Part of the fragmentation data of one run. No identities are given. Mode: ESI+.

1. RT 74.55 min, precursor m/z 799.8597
477.5547;7
505.4976;7
519.6207;8
547.5971;10
561.6882;8
575.7194;6
589.8106;6
603.8450;9
617.8285;8
645.9012;9
659.8188;6
673.8912;9
687.8571;7
701.9464;7
715.9044;9
730.0095;9
744.0045;7
781.9736;100

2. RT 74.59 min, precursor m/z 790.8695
534.6981;4
535.6846;4
552.6470;4
592.7820;15
605.5628;30
745.0610;4
772.2789;6
773.1254;28
773.9353;100

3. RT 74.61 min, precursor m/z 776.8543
272.2791;5
300.3226;14
356.3673;6
758.8206;20
759.8424;100

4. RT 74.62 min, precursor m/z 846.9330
296.3307;15
297.3341;3
352.3934;7
520.5807;3
534.5967;34
535.5995;14
538.5909;4
562.6276;5
576.6441;5
590.6588;62
591.6624;28
592.6653;5
594.6536;6
595.6570;3
828.9253;22
829.9286;14
830.9323;4
846.9349;100

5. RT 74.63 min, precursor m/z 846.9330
534.4105;4
535.2881;26
563.0938;3
590.3365;4
591.1843;57
829.2816;100
830.3016;16

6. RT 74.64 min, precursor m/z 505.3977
137.1251;8
151.1703;18
165.1768;8
253.2048;8
281.1974;10
283.0515;24
317.7337;8
392.9048;9
417.0851;10
429.3584;9
447.3374;18
460.8470;8
483.2807;9
486.8913;10
487.5869;100
488.3547;23
489.4316;10
496.9226;31

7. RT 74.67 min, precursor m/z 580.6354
254.2832;8
282.3145;11
296.3303;3
300.3250;4
324.3615;3
338.3768;10
342.3718;4
356.3874;12
384.4186;32
426.4650;86
492.5485;5
562.6257;3
580.6365;100

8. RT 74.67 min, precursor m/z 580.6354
426.5190;100
562.7377;6
563.7365;4

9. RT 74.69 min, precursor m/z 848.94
534.9227;8
535.9390;15
590.9964;18
591.9418;31
830.2051;100

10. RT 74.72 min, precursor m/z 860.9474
370.4005;5
842.4744;10
843.3281;32
844.0106;100

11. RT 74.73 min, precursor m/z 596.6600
356.4135;37
357.4199;100
358.4021;68
596.6672;65

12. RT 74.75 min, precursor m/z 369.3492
95.0849;4
109.1006;6
123.1162;3
135.1163;10
147.1163;13
149.1318;5
161.1318;13
175.1474;6
189.1631;5
203.1787;4
215.1786;5
229.1943;3
233.2256;4
243.2097;6
257.2255;5
259.2410;5
287.2724;4
369.3503;100

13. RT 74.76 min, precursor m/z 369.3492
135.0981;53
147.1277;51
149.1314;39
161.1559;72
175.1698;35
189.1913;49
203.2006;54
205.1948;22
215.1817;35
219.2124;28
229.1949;31
233.2301;66
243.1905;100
247.2706;23
257.2497;62
259.2565;53
273.2692;39
287.2544;62

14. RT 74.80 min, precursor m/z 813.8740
184.0481;13
435.4593;7
477.4379;7
491.5264;7
505.4984;8
547.5635;8
561.6665;8
575.5402;7
589.6445;7
631.7549;7
645.7845;7
659.8040;7
687.8629;8
715.7762;8
729.8737;8
743.8510;9
757.7608;8
795.8865;100

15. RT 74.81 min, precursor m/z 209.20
100.1114;13
139.1224;6
149.0228;4
152.1429;1
153.1381;2
166.1582;1
182.1896;8
209.2002;100

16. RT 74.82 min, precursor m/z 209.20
149.0610;100
166.9608;44
191.0501;75

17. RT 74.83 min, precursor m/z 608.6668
282.3149;1
296.3301;4
300.3246;1
328.3563;26
338.3769;2
352.3926;4
356.3876;19
370.4033;1
408.4553;1
450.5015;1
454.4973;1
590.6581;4
591.6616;1
608.6683;100

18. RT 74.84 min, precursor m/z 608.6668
412.4639;16
520.7314;10
590.7786;100
591.7736;54

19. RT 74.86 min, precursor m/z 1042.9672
631.6821;3
659.6656;5
687.7167;100
715.7242;70
743.7686;7
1026.0203;23

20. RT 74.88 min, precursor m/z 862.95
356.3754;7
563.5522;4
589.5449;3
844.1130;11
845.3195;48
846.0286;100

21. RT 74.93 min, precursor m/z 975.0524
217.1328;6
259.1547;7
674.2819;4
675.1779;7
675.8865;10
677.8839;5
887.2275;6
899.5981;12
915.2841;9
919.1129;7
919.9885;8
922.2467;14
940.1297;59
945.4459;5
957.1599;100
958.2045;80
967.0336;4
969.1111;5

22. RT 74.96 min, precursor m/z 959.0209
906.0469;14
924.0009;100
941.2419;10
942.0820;25

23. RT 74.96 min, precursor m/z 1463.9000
429.2116;24
430.1147;21
473.7667;16
557.3544;20
616.6815;17
892.0553;15
911.1039;14
1058.9209;13
1230.3365;17
1323.1902;16
1324.4032;26
1333.7756;13
1394.4539;14
1403.7495;21
1408.6998;20
1445.8324;26
1446.4751;38
1454.8894;100

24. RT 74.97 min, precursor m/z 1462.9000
778.8800;39
880.9962;61
900.0492;52
927.3336;36
956.8821;65
966.4729;44
1197.3237;41
1239.3163;60
1328.7549;41
1339.4775;89
1400.6785;79
1409.6926;44
1414.6648;100
1426.7520;40
1435.7490;65
1444.5109;80
1453.8173;44
1454.6401;45

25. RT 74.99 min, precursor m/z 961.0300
661.7284;3
687.7961;3
908.0938;12
926.1062;100
943.9825;72

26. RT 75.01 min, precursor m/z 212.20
58.0355;100
94.1266;11
97.0994;12
113.1025;8
126.0748;20
136.0018;27
140.1536;19
150.1484;25
154.1332;24
167.1632;4
170.1551;26
178.1949;22
179.2170;39
189.1806;6
195.1841;43
196.1382;5

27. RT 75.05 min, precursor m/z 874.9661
575.5047;9
577.5851;3
578.7219;3
590.7220;4
601.6085;6
603.5434;4
689.5284;5
839.2812;3
839.9584;6
856.8385;34
857.9103;100

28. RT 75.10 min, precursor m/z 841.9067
491.5500;8
505.5925;7
519.6221;7
547.6189;10
575.6264;9
589.7374;12
603.6378;10
617.8350;9
631.6343;9
645.7682;12
659.8372;10
673.8497;11
687.7315;15
715.9147;13
729.8209;11
757.8843;13
771.9417;9
823.9620;100

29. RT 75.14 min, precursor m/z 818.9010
356.3803;8
773.0848;5
801.0077;19
801.9431;100

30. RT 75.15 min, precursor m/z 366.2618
128.1616;4
157.1794;3
169.2167;4
205.2514;3
254.2810;6
269.1082;4
306.3162;6
308.3468;17
309.1291;100
310.0325;5
311.1640;26
322.3026;20
330.3698;4
338.2856;7
339.3430;20
340.0489;32
348.3745;44
349.3280;46

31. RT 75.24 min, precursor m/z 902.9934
575.5895;3
601.7021;3
603.6022;32
868.1614;5
884.3564;8
885.2584;32
886.0587;100

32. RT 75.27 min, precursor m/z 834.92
97.1002;7
171.0580;5
184.0726;100
185.0767;14
247.9098;5
286.3087;9
300.3260;4
320.3987;5
338.3757;12
356.3877;18
460.3089;5
504.3910;4
659.6624;4
662.7152;17
719.3085;5
749.8970;5
807.8286;4
816.9186;8

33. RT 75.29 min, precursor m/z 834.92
184.1254;12
356.4057;12
357.3817;7
474.5085;7
535.6357;20
549.4817;15
563.5598;17
567.6644;5
575.5327;5
576.7729;6
620.9886;5
638.8192;12
663.0016;5
680.8587;100
745.0981;6
788.9111;5
816.9253;31
818.0383;89

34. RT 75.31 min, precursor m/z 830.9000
109.1004;3
123.1155;3
184.0726;100
812.8679;4
830.9040;80

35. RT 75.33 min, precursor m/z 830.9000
184.0234;31
396.4810;10
506.6816;5
519.6642;6
520.7426;4
562.7667;6
579.2485;9
580.8862;4
689.5424;4
772.9882;11
787.0933;5
794.9625;17
795.9174;14
796.9521;5
801.0175;9
802.2361;3
812.9930;100
814.0273;88

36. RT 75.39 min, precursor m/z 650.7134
300.3268;4
328.4061;100
338.3980;3
356.4229;5
370.4390;9
408.4923;3
412.4596;13
454.5127;10
496.5578;12

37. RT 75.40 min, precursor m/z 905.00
356.3729;5
549.6253;3
577.5648;8
603.5023;15
604.5701;7
605.5909;25
631.6646;5
885.8328;4
887.0668;26
887.9543;100

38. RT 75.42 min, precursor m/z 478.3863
102.1379;5
168.1107;5
170.0787;4
279.2897;4
295.2810;5
307.3510;3
311.2047;4
336.3498;5
341.2608;6
380.3435;7
418.3640;6
420.3333;6
432.7288;5
435.9597;6
442.4884;7
460.4180;100
461.3870;34
462.4627;4

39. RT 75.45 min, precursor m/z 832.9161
124.9987;3
184.0726;100
300.3254;7
356.3886;7
814.9119;4
832.9222;35

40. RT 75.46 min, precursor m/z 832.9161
184.1192;14
786.9913;6
801.0139;3
815.0757;37
815.9913;100

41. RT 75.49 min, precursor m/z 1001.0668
97.0388;65
108.9323;66
123.1171;100
153.8190;59
202.7601;67
216.8646;68
398.2080;77
416.3454;70
458.0094;77
572.1332;71
650.7620;78
727.8459;72
919.5883;69
927.0416;93
983.0991;77

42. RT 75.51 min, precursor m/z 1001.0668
927.1897;9
948.1564;15
965.2794;7
966.1509;100
983.2012;23
984.1635;28

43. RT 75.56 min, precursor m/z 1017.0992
603.9801;4
660.9674;4
661.7581;11
688.6640;5
689.8015;8
715.8057;6
717.0199;4
802.1679;4
863.2004;5
920.1185;4
941.2749;8
954.1249;7
961.2004;13
961.9530;6
964.1998;31
982.2314;58
999.2174;72
1000.1384;100

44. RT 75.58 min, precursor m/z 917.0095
342.4109;3
881.0542;4
882.0797;12
897.8611;6
899.0278;40
900.0175;100

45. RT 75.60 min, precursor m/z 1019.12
577.6917;4
605.6915;26
633.7728;6
689.8638;3
691.7896;7
717.8027;19
719.8366;23
745.8419;9
748.0062;4
773.9309;3
964.2090;6
966.0231;4
983.1980;12
984.2451;8
1001.2664;100
1002.1953;9

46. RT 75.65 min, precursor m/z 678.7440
272.2944;100
300.3490;80
310.3833;13
338.3917;10
340.4074;9
356.3815;15
548.7486;4
590.6968;4
660.9369;6
661.7045;5

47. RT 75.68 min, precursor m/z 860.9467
111.1163;5
184.0726;100
185.0767;6
300.3239;12
338.3768;5
354.3691;5
356.3869;16
814.9174;4
860.9502;34

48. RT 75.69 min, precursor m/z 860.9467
356.4378;4
843.8643;100

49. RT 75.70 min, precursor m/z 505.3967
149.1311;9
193.1736;8
235.2739;7
236.9659;11
281.1962;8
305.1802;10
378.7542;7
421.4303;7
431.6825;9
447.2547;12
449.5084;10
469.5558;15
477.4952;7
478.6934;9
487.5656;100
488.4924;21
496.8748;19
497.5477;14

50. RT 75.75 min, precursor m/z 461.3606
83.0376;10
85.0955;52
99.1322;52
113.0753;9
141.1212;97
149.0751;12
155.1659;71
288.2807;3
289.1804;100
289.9304;3
301.7907;3
303.1216;98
307.1527;56
321.3001;36
419.3851;3
443.3906;10
444.4222;4
452.9973;3

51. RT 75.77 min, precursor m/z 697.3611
305.3741;16
311.3395;7
323.3437;100
340.0037;39
509.6055;6
552.7133;5
566.6744;4
567.8585;3
580.6630;24
634.9641;10
639.0322;6
639.7579;4
653.5906;4
678.6530;14
679.7979;52
680.4280;99

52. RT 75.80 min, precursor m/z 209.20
139.1550;15
149.0089;100
167.0758;51
182.2336;15
191.0457;79

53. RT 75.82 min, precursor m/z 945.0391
645.7928;3
676.8564;3
910.1931;8
926.3511;9
927.2431;36
928.0888;100

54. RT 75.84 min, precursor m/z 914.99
578.7107;6
817.0060;7
879.4196;4
880.1282;13
897.1005;35
898.1054;100

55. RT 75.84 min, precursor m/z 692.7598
272.2942;1
282.3146;18
286.3092;2
300.3252;1
338.3770;1
352.3925;6
353.3961;1
356.3874;1
370.4032;1
380.4235;6
436.4858;1
454.4961;1
520.5800;1
538.5895;1
604.6732;2
674.7510;6
675.7551;2
692.7617;100

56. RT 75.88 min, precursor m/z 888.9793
300.3402;5
589.6323;5
853.8644;5
854.9758;4
871.0699;34
872.0475;100

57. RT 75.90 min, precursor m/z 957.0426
606.7410;3
690.9060;5
817.0867;3
831.0622;5
859.1249;7
873.2118;5
899.1153;9
901.1696;5
915.1957;6
921.1553;7
922.1323;41
923.1089;4
925.1351;5
939.0831;68
940.1164;100

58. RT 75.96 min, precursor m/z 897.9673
533.5953;8
589.7867;8
603.8383;10
631.8626;10
645.8675;9
659.8150;8
673.8455;7
687.9127;9
715.9360;12
729.9748;11
743.9127;10
758.0266;9
771.9803;10
800.0212;12
814.0715;9
828.1074;11
841.9626;13
880.0688;100

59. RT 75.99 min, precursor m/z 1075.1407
688.7704;17
689.8745;38
690.8304;16
691.8746;30
720.0110;12
773.9714;28
775.0057;13
775.9736;33
801.9034;19
987.3624;18
997.9958;35
1010.2293;58
1012.2898;13
1022.2743;35
1027.9340;72
1040.2780;41
1057.1761;100
1058.1855;52

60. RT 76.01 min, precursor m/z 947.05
927.8996;7
929.0651;31
930.0793;100
930.6824;4

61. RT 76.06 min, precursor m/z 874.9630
356.4153;3
575.4720;7
577.6473;6
601.5939;5
689.8472;4
839.8420;3
856.2590;5
857.0831;33
857.9569;100

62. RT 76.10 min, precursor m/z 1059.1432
678.0452;3
691.4753;4
731.9857;4
759.9000;3
773.9033;4
918.4700;4
982.9847;5
984.4450;6
996.0825;4
1000.1371;4
1003.5776;8
1006.3020;19
1023.2835;8
1024.1727;78
1040.5353;9
1041.2908;43
1042.1245;100
1050.3849;4

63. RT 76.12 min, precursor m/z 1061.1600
1006.1400;5
1008.2929;4
1025.1576;14
1026.2878;12
1043.2800;100
1044.3579;8

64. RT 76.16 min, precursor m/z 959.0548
631.7661;4
659.7738;4
923.2042;5
924.1932;20
940.2707;8
941.2658;42
942.1267;100

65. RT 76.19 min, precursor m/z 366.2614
123.1195;4
145.0802;5
306.2428;5
309.0884;100
321.3904;7
322.4014;5
339.3081;7
340.1437;33
348.4167;24
349.3738;12
350.6868;7

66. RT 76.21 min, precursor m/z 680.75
339.3802;4
356.3873;47
357.3902;100
358.3933;51

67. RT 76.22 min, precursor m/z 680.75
358.3963;100
358.9998;3

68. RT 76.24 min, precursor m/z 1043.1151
969.3554;8
990.2849;17
1008.1752;100
1025.2612;19
1026.3293;36

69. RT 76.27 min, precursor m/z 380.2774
141.8685;6
164.2095;4
208.0284;9
212.2607;7
226.2685;5
261.2611;9
266.1311;5
281.3027;7
288.3081;9
310.3052;11
320.3034;11
322.1914;6
330.2386;5
342.1876;6
344.2654;12
345.7597;7
362.4076;100
363.4449;21

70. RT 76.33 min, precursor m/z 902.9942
590.6941;8
591.7181;5
603.5882;13
646.8640;5
647.7339;3
885.0704;31
886.0286;100

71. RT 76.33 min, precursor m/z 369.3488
95.0849;7
109.1007;10
123.1165;5
135.1164;14
147.1164;18
149.1319;9
161.1320;18
175.1476;9
189.1634;6
203.1787;5
215.1790;7
233.2256;5
243.2099;7
257.2254;6
259.2412;7
273.2568;5
287.2723;5
369.3507;100

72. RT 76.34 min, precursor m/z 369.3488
135.1298;63
147.1088;58
149.1440;34
161.1391;79
175.1593;50
189.1832;44
203.2016;63
205.2537;27
215.1666;46
217.2316;24
219.2200;34
229.1877;32
233.2434;76
243.2327;100
247.2375;36
259.2708;59
287.2844;77
352.3251;19

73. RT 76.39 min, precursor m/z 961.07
245.1569;3
577.7693;6
605.5764;4
633.6324;7
661.8101;5
687.7368;8
689.7234;5
715.7872;3
925.9796;22
926.9185;4
942.4823;12
943.3757;38
944.0482;100
945.0049;11

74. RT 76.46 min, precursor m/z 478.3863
167.2072;8
168.1182;6
281.2331;10
313.1191;4
324.3626;4
353.4150;7
366.4265;4
390.8938;5
394.7214;4
419.2170;5
420.4402;9
433.2360;5
442.4350;6
443.3616;5
446.2652;7
449.9448;5
460.2999;100
461.2791;24

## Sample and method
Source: Homo sapiens
MS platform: LTQ Orbitrap Velos
Study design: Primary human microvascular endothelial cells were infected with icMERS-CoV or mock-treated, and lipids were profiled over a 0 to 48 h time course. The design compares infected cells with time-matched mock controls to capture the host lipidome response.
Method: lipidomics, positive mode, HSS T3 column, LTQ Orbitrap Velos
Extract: MPLEx chloroform phase (lipids)
Material: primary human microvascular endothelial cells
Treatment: icMERS-CoV infection
Time: 12 h
Title: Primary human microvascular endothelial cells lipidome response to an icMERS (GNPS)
